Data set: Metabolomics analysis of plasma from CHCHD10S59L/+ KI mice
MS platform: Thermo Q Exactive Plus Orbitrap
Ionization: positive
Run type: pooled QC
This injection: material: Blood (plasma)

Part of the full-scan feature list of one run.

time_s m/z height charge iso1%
546 132.066 7.0e6 1 6
548 575.418 3.9e6 1 35
553 72.082 3.1e6 1 5
553 118.087 2.4e7 1 6
554 596.357 1.4e7 1 31
555 568.341 1.2e7 1 33
558 148.061 9.2e6 1 6
560 544.341 2.1e7 1 32
562 524.372 1.3e8 1 29
562 184.074 4.2e6 1 7
563 546.355 1.0e7 1 29
563 562.328 8.5e6 - -
565 522.357 6.3e7 1 29
565 90.056 7.0e6 1 4
565 560.313 5.0e6 - -
568 146.118 3.3e7 1 7
568 552.403 1.2e7 1 31
568 510.357 4.2e6 1 29
569 145.050 3.7e6 1 8
570 204.123 7.0e8 1 10
570 85.029 6.3e6 1 6
570 407.240 4.6e6 1 20
570 133.061 3.9e6 1 7
571 430.127 5.0e6 1 23
571 542.323 6.2e6 1 31
571 104.108 5.2e6 1 7
571 116.071 3.3e6 - -
572 558.297 8.5e6 1 29
572 520.341 1.2e8 1 28
573 550.388 1.8e7 1 30
574 538.388 1.5e7 1 28
574 606.297 3.5e6 1 37
574 146.081 6.5e6 - -
574 518.323 6.3e6 1 28
575 496.341 2.8e8 1 26
575 568.341 9.1e7 1 34
575 184.074 1.0e7 1 6
575 534.297 8.3e6 1 29
576 627.411 1.1e7 1 34
578 132.077 2.4e8 1 4
578 90.056 5.6e6 1 3
578 263.147 4.9e6 1 10
578 548.373 5.3e6 1 30
578 675.411 5.2e6 1 43
578 114.067 2.9e6 - -
579 655.442 2.3e7 1 34
579 544.341 1.0e8 1 30
579 562.328 1.3e7 1 29
580 524.372 6.7e8 1 30
581 494.326 6.3e6 1 24
581 535.357 3.5e6 2 91
581 547.360 1.0e7 - -
581 104.071 4.6e6 - -
582 546.356 3.1e7 - -
582 104.108 7.7e6 - -
582 151.036 7.3e6 1 5
583 104.071 9.2e6 1 5
583 522.357 3.8e8 1 30
585 524.362 1.6e7 1 9
585 104.108 6.0e6 - -
585 542.324 1.1e7 1 35
585 533.341 3.9e6 2 70
586 560.313 1.0e7 1 31
586 510.357 3.4e7 1 28
587 315.116 3.4e6 1 15
588 147.077 9.8e7 1 5
588 130.050 5.6e7 1 5
588 84.045 9.1e6 1 5
588 148.080 5.0e6 - -
589 558.297 1.4e7 1 27
589 531.325 4.4e6 2 71
589 104.108 3.1e6 - -
590 520.341 5.5e8 1 29
590 104.107 3.9e6 - -
591 508.341 3.9e6 1 27
591 519.326 6.1e6 - -
592 104.107 4.6e6 - -
592 184.074 8.4e6 1 8
593 496.341 1.4e9 1 26
593 478.330 4.4e6 1 31
593 146.081 6.3e6 - -
593 507.325 3.9e6 2 73
594 524.372 3.1e6 - -
595 534.297 2.5e7 1 26
595 518.324 2.0e7 - -
595 146.081 6.6e6 - -
595 104.108 4.7e6 - -
595 151.036 3.2e6 - -
597 510.393 4.3e6 1 28
597 516.307 5.6e6 1 26
598 532.281 4.8e6 1 28
598 494.326 6.4e7 1 27
599 262.166 4.5e6 1 15
600 482.326 1.4e7 1 26
601 508.377 7.6e6 1 28
604 104.108 1.3e7 1 5
604 520.341 8.2e6 1 27
604 204.124 5.7e6 - -
604 524.373 5.2e6 1 30
604 522.357 3.5e6 1 29
604 132.077 5.4e6 1 4
604 116.071 3.3e6 - -
605 58.066 3.1e6 - -
606 534.320 3.5e6 - -
606 163.110 3.5e6 - -
606 162.113 1.0e9 1 8
606 468.310 1.1e7 - -
606 58.066 4.0e6 - -
606 102.092 3.7e6 1 7
606 560.336 3.1e6 - -
607 496.341 1.5e7 1 26
607 104.108 9.8e6 - -
607 520.341 4.8e6 1 30
607 524.373 3.0e6 1 28
607 469.313 2.9e6 - -
608 58.066 4.3e6 - -
608 279.192 1.4e7 1 12
608 538.352 3.6e6 1 33
610 58.066 5.5e6 1 4
610 118.087 1.1e9 1 6
610 158.118 9.7e7 1 9
610 138.055 6.9e7 - -
610 235.166 4.1e7 1 11
610 257.148 1.3e7 - -
610 119.084 4.5e6 - -
610 273.122 4.2e6 1 10
610 482.362 1.4e7 1 27
610 275.197 7.6e6 1 14
611 120.091 5.1e6 - -
611 156.042 1.3e7 - -
611 139.059 5.7e6 - -
611 58.066 4.8e6 - -
611 140.068 6.9e6 1 7
612 116.071 3.1e6 - -
613 550.315 8.0e6 1 33
615 248.150 7.1e6 - -
616 512.336 3.9e6 - -
617 536.336 1.4e7 1 27
619 104.108 7.7e6 1 5
619 132.077 3.2e6 - -
619 267.664 3.1e6 2 28
620 534.320 4.1e7 1 29
620 141.066 3.4e6 1 7
620 189.124 3.0e6 1 9
621 166.084 3.2e6 1 9
622 144.102 4.2e8 1 8
622 129.066 3.0e6 1 6
624 198.088 3.8e6 1 9
626 572.297 6.0e6 1 28
626 550.315 9.4e7 1 30
626 588.271 5.0e6 1 25
626 538.353 3.1e6 1 33
627 132.102 3.5e6 1 7
627 510.320 4.7e6 1 27
630 175.108 1.1e7 1 7
631 161.092 6.0e6 1 7
634 590.310 3.0e6 1 31
634 550.315 1.5e7 1 29
640 173.093 2.2e7 1 8
640 145.098 5.9e6 1 7
643 138.055 7.9e6 1 8
643 179.005 6.0e6 1 6
645 214.059 6.9e6 1 7
645 176.103 2.4e7 1 6
645 159.077 2.1e7 1 6
646 553.334 8.4e6 1 19
646 198.085 8.2e6 1 6
646 143.082 3.2e6 1 6
646 552.331 2.9e7 - -
646 590.287 3.1e6 - -
659 255.038 4.6e6 1 9
660 239.064 4.2e6 1 10
660 276.102 7.6e6 1 12
661 217.082 7.4e7 1 9
661 189.087 1.9e7 1 7
661 166.054 1.8e7 1 6
664 346.010 3.6e7 1 15
664 302.020 4.8e6 - -
664 293.099 3.7e6 1 12
674 148.043 7.2e6 1 6
680 309.193 4.2e6 1 16
685 144.102 4.4e6 1 7
686 132.102 3.0e6 1 7
687 293.099 6.1e7 1 11
689 104.108 3.6e6 - -
689 162.113 3.1e6 - -
689 132.077 3.0e6 - -
692 104.108 6.6e6 1 4
692 162.113 4.2e6 1 7
692 132.077 2.9e6 1 5
700 442.221 2.9e6 1 19
700 104.108 4.1e6 1 4
707 104.108 3.0e6 - -
711 412.211 5.0e6 - -
716 424.211 4.1e6 1 21
720 104.108 3.0e6 - -
720 412.211 2.8e7 1 18
721 477.800 6.9e6 - -
722 476.797 3.5e7 2 56
723 104.108 3.6e6 - -
